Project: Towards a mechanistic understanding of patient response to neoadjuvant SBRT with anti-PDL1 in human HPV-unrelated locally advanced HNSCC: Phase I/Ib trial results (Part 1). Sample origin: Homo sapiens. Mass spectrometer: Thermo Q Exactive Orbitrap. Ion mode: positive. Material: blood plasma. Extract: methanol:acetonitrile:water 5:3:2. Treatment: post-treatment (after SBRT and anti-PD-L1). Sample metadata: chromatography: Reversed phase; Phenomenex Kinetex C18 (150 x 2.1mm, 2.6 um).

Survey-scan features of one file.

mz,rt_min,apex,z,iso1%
174.999,3.97,6.3e4,-,-
146.060,3.97,4.4e4,-,-
331.915,3.97,1.9e5,-,-
320.883,3.97,1.4e5,-,-
119.523,3.97,1.4e5,-,-
142.959,3.97,5.5e4,-,-
150.988,3.97,4.3e4,-,-
99.014,3.98,2.9e5,-,-
308.857,3.98,1.5e5,-,-
175.492,3.98,1.0e5,-,-
329.918,3.98,8.8e4,-,-
169.006,3.98,6.3e4,-,-
98.014,3.98,5.3e4,-,-
269.211,3.98,5.1e4,-,-
152.036,3.98,5.0e4,-,-
319.888,3.98,4.7e4,-,-
114.964,3.99,1.3e5,-,-
241.002,3.99,6.1e4,-,-
196.097,3.99,5.5e4,-,-
84.067,4.00,4.5e4,-,-
114.967,4.00,1.1e5,-,-
156.077,4.00,8.4e4,-,-
118.065,4.00,6.3e4,-,-
161.494,4.00,4.7e4,-,-
164.070,4.00,3.8e4,-,-
287.888,4.01,3.0e5,-,-
287.980,4.01,2.7e5,-,-
197.001,4.01,2.2e5,-,-
155.987,4.01,2.2e5,-,-
227.011,4.01,1.7e5,-,-
119.026,4.01,1.6e5,-,-
234.956,4.01,1.5e5,-,-
193.989,4.01,1.5e5,-,-
224.996,4.01,1.5e5,-,-
247.943,4.01,1.3e5,-,-
326.920,4.01,1.1e5,-,-
133.927,4.01,1.0e5,-,-
165.994,4.01,9.1e4,-,-
145.170,4.01,7.7e4,-,-
229.012,4.01,6.9e4,-,-
201.999,4.01,6.9e4,-,-
193.504,4.01,5.8e4,-,-
103.956,4.01,5.8e4,-,-
139.996,4.01,5.6e4,-,-
173.201,4.01,5.5e4,-,-
202.029,4.01,5.5e4,-,-
300.920,4.01,5.4e4,-,-
332.911,4.01,5.1e4,-,-
111.092,4.01,4.8e4,-,-
277.860,4.01,4.7e4,-,-
184.097,4.01,4.7e4,-,-
156.042,4.01,4.5e4,-,-
115.522,4.01,4.5e4,-,-
249.939,4.01,4.5e4,-,-
141.091,4.01,4.2e4,-,-
180.102,4.02,5.5e4,-,-
166.999,4.02,4.9e4,-,-
118.050,4.02,4.4e4,-,-
175.957,4.02,4.4e4,-,-
97.515,4.03,3.4e5,-,-
201.991,4.03,2.5e5,-,-
313.928,4.03,1.5e5,-,-
139.963,4.03,1.5e5,-,-
212.012,4.03,1.4e5,-,-
199.000,4.03,1.4e5,-,-
231.993,4.03,1.3e5,-,-
199.975,4.03,1.3e5,-,-
312.943,4.03,1.2e5,-,-
209.946,4.03,1.2e5,-,-
271.916,4.03,7.0e4,-,-
129.959,4.03,6.4e4,-,-
174.999,4.03,6.4e4,-,-
173.001,4.03,5.7e4,-,-
362.912,4.03,5.5e4,-,-
303.900,4.03,5.4e4,-,-
302.914,4.03,4.9e4,-,-
100.113,4.03,4.8e4,-,-
122.097,4.03,4.8e4,-,-
94.066,4.03,4.6e4,-,-
227.200,4.03,4.1e4,-,-
171.101,4.03,4.0e4,-,-
168.123,4.03,3.9e4,-,-
141.102,4.03,3.9e4,-,-
372.941,4.03,1.1e5,-,-
145.985,4.03,4.4e4,-,-
290.912,4.04,5.6e4,-,-
299.079,4.04,3.9e4,-,-
155.070,4.04,3.4e4,-,-
192.964,4.07,5.9e4,-,-
173.078,4.07,2.2e5,-,-
87.081,4.07,1.9e5,-,-
161.050,4.07,7.5e4,-,-
172.018,4.07,4.9e4,-,-
169.997,4.07,4.4e4,-,-
145.035,4.08,3.3e5,-,-
140.070,4.08,8.5e4,-,-
612.185,4.08,5.8e4,-,-
152.036,4.08,4.6e4,-,-
429.088,4.08,4.5e4,-,-
322.077,4.08,4.5e4,-,-
326.937,4.08,4.2e4,-,-
135.081,4.08,4.2e4,-,-
140.011,4.08,4.0e4,-,-
109.076,4.08,3.9e4,-,-
594.158,4.08,3.7e4,-,-
188.092,4.08,3.7e4,-,-
140.082,4.08,4.2e4,-,-
191.962,4.10,6.2e4,-,-
145.985,4.10,4.4e4,-,-
559.131,4.10,3.8e4,-,-
215.984,4.11,1.2e5,-,-
241.104,4.11,7.7e4,-,-
411.093,4.11,7.4e4,-,-
118.050,4.11,4.6e4,-,-
163.046,4.11,4.1e4,-,-
88.113,4.11,3.7e4,-,-
139.999,4.11,3.6e4,-,-
521.137,4.11,3.5e4,-,-
328.983,4.11,4.5e4,-,-
195.138,4.11,4.2e4,-,-
184.933,4.12,6.5e4,-,-
391.284,4.12,3.9e4,-,-
482.154,4.12,3.7e4,-,-
219.976,4.12,3.7e4,-,-
190.967,4.13,2.1e5,-,-
190.071,4.13,2.0e5,-,-
198.011,4.13,6.3e4,-,-
156.984,4.13,6.0e4,-,-
178.949,4.13,5.5e4,-,-
612.161,4.13,5.0e4,-,-
142.961,4.13,4.4e4,-,-
103.956,4.13,3.9e4,-,-
151.112,4.13,3.7e4,-,-
297.242,4.13,3.6e4,-,-
154.050,4.13,3.6e4,-,-
119.014,4.13,3.3e4,-,-
130.159,4.17,3.5e4,-,-
115.070,4.17,3.3e4,-,-
107.071,4.17,3.1e4,-,-
538.164,4.17,9.4e4,-,-
140.070,4.17,8.2e4,-,-
132.066,4.17,4.5e4,-,-
224.067,4.17,3.9e4,-,-
241.002,4.17,3.4e4,-,-
131.070,4.17,3.4e4,-,-
222.016,4.17,3.3e4,-,-
280.162,4.17,3.3e4,-,-
127.058,4.17,3.2e4,-,-
193.999,4.17,2.9e4,-,-
140.034,4.17,2.9e4,-,-
142.961,4.17,2.9e4,-,-
183.138,4.18,3.4e4,-,-
80.025,4.18,2.8e4,-,-
85.040,4.19,3.2e4,-,-
242.982,4.21,2.9e5,-,-
185.023,4.21,1.4e5,-,-
190.993,4.21,1.0e5,-,-
584.205,4.21,5.1e4,-,-
94.066,4.21,4.4e4,-,-
88.113,4.21,3.7e4,-,-
287.149,4.21,3.2e4,-,-
264.180,4.21,3.9e4,-,-
141.055,4.21,3.7e4,-,-
184.133,4.21,3.1e4,-,-
100.012,4.23,4.1e4,-,-
201.972,4.23,3.5e4,-,-
301.141,4.23,3.8e4,-,-
280.162,4.23,3.7e4,-,-
142.962,4.23,3.4e4,-,-
200.092,4.24,4.0e4,-,-
162.998,4.25,1.2e5,-,-
169.046,4.25,5.4e4,-,-
100.113,4.25,4.9e4,-,-
152.036,4.25,4.6e4,-,-
113.108,4.25,4.4e4,-,-
137.071,4.25,4.0e4,-,-
152.082,4.25,3.8e4,-,-
202.144,4.25,3.8e4,-,-
521.137,4.25,3.3e4,-,-
658.225,4.25,3.2e4,-,-
128.107,4.26,1.9e5,-,-
150.091,4.26,3.9e4,-,-
149.060,4.26,3.4e4,-,-
179.092,4.26,3.1e4,-,-
447.099,4.26,2.9e4,-,-
98.014,4.26,4.5e4,-,-
182.092,4.28,3.6e4,-,-
209.154,4.28,3.5e4,-,-
482.154,4.28,3.3e4,-,-
166.050,4.28,2.8e4,-,-
198.992,4.29,2.8e4,-,-
391.284,4.29,3.1e4,-,-
181.072,4.29,2.9e4,-,-
115.095,4.30,3.7e4,-,-
200.092,4.30,3.2e4,-,-
357.066,4.31,3.0e4,-,-
176.030,4.32,3.2e4,-,-
150.077,4.32,2.9e4,-,-
140.034,4.32,3.0e4,-,-
115.087,4.32,2.8e4,-,-
143.107,4.33,3.1e4,-,-
212.092,4.33,2.9e4,-,-
140.962,4.34,3.1e4,-,-
133.050,4.34,3.1e4,-,-
129.055,4.36,2.5e5,-,-
85.048,4.36,3.6e4,-,-
125.043,4.36,3.3e4,-,-
156.077,4.36,3.1e4,-,-
166.098,4.36,2.8e4,-,-
143.082,4.36,2.8e4,-,-
133.101,4.36,2.6e4,-,-
87.005,4.37,3.6e4,-,-
510.185,4.37,3.3e4,-,-
133.975,4.37,3.2e4,-,-
152.082,4.37,3.2e4,-,-
126.046,4.37,3.2e4,-,-
198.112,4.37,3.1e4,-,-
406.138,4.37,2.7e4,-,-
186.112,4.37,3.0e4,-,-
116.962,4.37,2.7e4,-,-
115.070,4.41,2.8e4,-,-
76.077,4.41,2.5e4,-,-
112.062,4.41,2.4e4,-,-
130.159,4.42,3.1e4,-,-
202.144,4.42,2.6e4,-,-
129.055,4.43,2.2e5,-,-
99.014,4.43,6.4e4,-,-
185.092,4.43,2.4e4,-,-
185.081,4.43,3.1e4,-,-
133.927,4.43,2.7e4,-,-
521.137,4.45,2.7e4,-,-
150.077,4.45,2.8e4,-,-
78.000,4.46,3.7e4,-,-
121.101,4.46,3.1e4,-,-
195.102,4.46,2.5e4,-,-
169.997,4.46,2.5e4,-,-
211.169,4.47,3.0e4,-,-
198.112,4.47,2.1e4,-,-
121.966,4.48,3.4e4,-,-
174.076,4.48,2.8e4,-,-
113.096,4.48,2.7e4,-,-
157.050,4.48,2.5e4,-,-
657.226,4.49,4.4e4,-,-
207.033,4.49,3.4e4,-,-
391.284,4.49,3.4e4,-,-
115.087,4.49,3.0e4,-,-
156.077,4.49,2.9e4,-,-
127.967,4.49,2.9e4,-,-
138.986,4.49,2.8e4,-,-
95.050,4.50,2.6e4,-,-
228.232,4.50,2.5e4,-,-
129.055,4.51,2.5e5,-,-
140.034,4.51,2.7e4,-,-
612.160,4.52,3.7e4,-,-
197.117,4.52,3.1e4,-,-
73.066,4.52,2.7e4,-,-
521.137,4.53,3.0e4,-,-
594.158,4.54,3.3e4,-,-
182.058,4.54,3.3e4,-,-
463.147,4.54,3.1e4,-,-
241.104,4.54,2.9e4,-,-
214.988,4.54,2.7e4,-,-
209.154,4.54,3.6e4,-,-
214.122,4.54,3.2e4,-,-
187.133,4.54,2.8e4,-,-
181.072,4.55,2.9e4,-,-
116.043,4.57,2.6e4,-,-
158.972,4.57,2.5e4,-,-
482.154,4.58,4.3e4,-,-
584.205,4.58,4.1e4,-,-
232.154,4.58,3.4e4,-,-
150.027,4.58,3.4e4,-,-
140.962,4.58,3.0e4,-,-
87.005,4.58,3.2e4,-,-
100.048,4.58,2.4e4,-,-
108.518,4.60,2.3e4,-,-
190.988,4.61,3.5e4,-,-
202.029,4.62,2.9e4,-,-
150.077,4.62,2.8e4,-,-
182.117,4.62,2.8e4,-,-
85.048,4.62,2.6e4,-,-
190.003,4.62,2.3e4,-,-
107.086,4.62,2.4e4,-,-
97.969,4.63,2.7e4,-,-
168.016,4.64,3.2e4,-,-
94.066,4.64,3.0e4,-,-
171.076,4.64,2.6e4,-,-
129.055,4.65,2.3e5,-,-
187.133,4.65,2.7e4,-,-
235.133,4.65,2.4e4,-,-
88.113,4.66,3.5e4,-,-
95.050,4.66,2.8e4,-,-
201.972,4.67,3.0e4,-,-
195.102,4.67,2.8e4,-,-
141.102,4.67,2.8e4,-,-
131.534,4.68,3.6e4,-,-
232.980,4.68,3.4e4,-,-
90.977,4.68,3.3e4,-,-
138.986,4.68,3.3e4,-,-
170.961,4.68,3.0e4,-,-
119.082,4.68,3.0e4,-,-
176.030,4.68,3.0e4,-,-
612.160,4.68,2.9e4,-,-
151.087,4.68,2.9e4,-,-
159.065,4.68,2.8e4,-,-
185.092,4.68,2.7e4,-,-
169.097,4.68,2.7e4,-,-
210.112,4.68,2.7e4,-,-
150.055,4.68,3.0e4,-,-
100.048,4.69,3.2e4,-,-
143.082,4.69,2.4e4,-,-
126.956,4.70,2.8e4,-,-
89.072,4.72,2.9e4,-,-
212.092,4.72,2.6e4,-,-
129.055,4.72,2.4e5,-,-
100.025,4.72,3.1e4,-,-
214.988,4.72,2.5e4,-,-
164.107,4.72,2.3e4,-,-
152.107,4.74,2.5e4,-,-
150.077,4.74,2.2e4,-,-
197.117,4.75,2.8e4,-,-
126.046,4.75,2.7e4,-,-
115.095,4.75,2.7e4,-,-
521.137,4.75,2.4e4,-,-
174.076,4.75,2.4e4,-,-
163.940,4.77,2.2e4,-,-
90.508,4.78,2.3e4,-,-
114.966,4.80,2.5e4,-,-
113.108,4.80,2.4e4,-,-
75.045,4.81,2.9e4,-,-
159.962,4.82,3.6e4,-,-
510.185,4.82,3.6e4,-,-
150.027,4.82,3.4e4,-,-
114.074,4.82,3.4e4,-,-
159.965,4.82,3.3e4,-,-
172.206,4.82,3.3e4,-,-
202.029,4.82,3.3e4,-,-
95.050,4.82,2.9e4,-,-
141.102,4.82,2.7e4,-,-
406.138,4.82,2.7e4,-,-
612.186,4.83,3.3e4,-,-
221.117,4.83,3.1e4,-,-
125.043,4.83,3.0e4,-,-
97.969,4.83,2.7e4,-,-
111.064,4.83,2.3e4,-,-
94.066,4.85,2.9e4,-,-
235.133,4.85,2.8e4,-,-
115.095,4.85,2.5e4,-,-
212.092,4.86,2.8e4,-,-
131.061,4.87,2.7e4,-,-
214.988,4.87,2.7e4,-,-
171.076,4.87,2.5e4,-,-
463.147,4.88,4.2e4,-,-
121.101,4.88,4.0e4,-,-
190.988,4.88,3.6e4,-,-
163.965,4.88,3.3e4,-,-
174.076,4.88,3.1e4,-,-
201.972,4.88,3.1e4,-,-
232.154,4.88,3.0e4,-,-
190.003,4.88,2.8e4,-,-
75.045,4.88,2.7e4,-,-
247.096,4.88,2.6e4,-,-
208.097,4.88,2.5e4,-,-
125.024,4.88,2.5e4,-,-
179.107,4.89,2.7e4,-,-
165.055,4.89,2.7e4,-,-
163.940,4.91,3.0e4,-,-
225.185,4.92,2.5e4,-,-
186.112,4.94,3.2e4,-,-
76.077,4.94,2.9e4,-,-
141.102,4.94,2.8e4,-,-
129.055,4.95,2.3e5,-,-
100.113,4.95,3.4e4,-,-
100.048,4.95,3.1e4,-,-
182.117,4.95,2.8e4,-,-
116.043,4.95,2.7e4,-,-
134.060,4.95,2.6e4,-,-
151.087,4.95,2.6e4,-,-
90.977,4.95,3.0e4,-,-
150.077,4.95,2.9e4,-,-
227.164,4.99,3.0e4,-,-
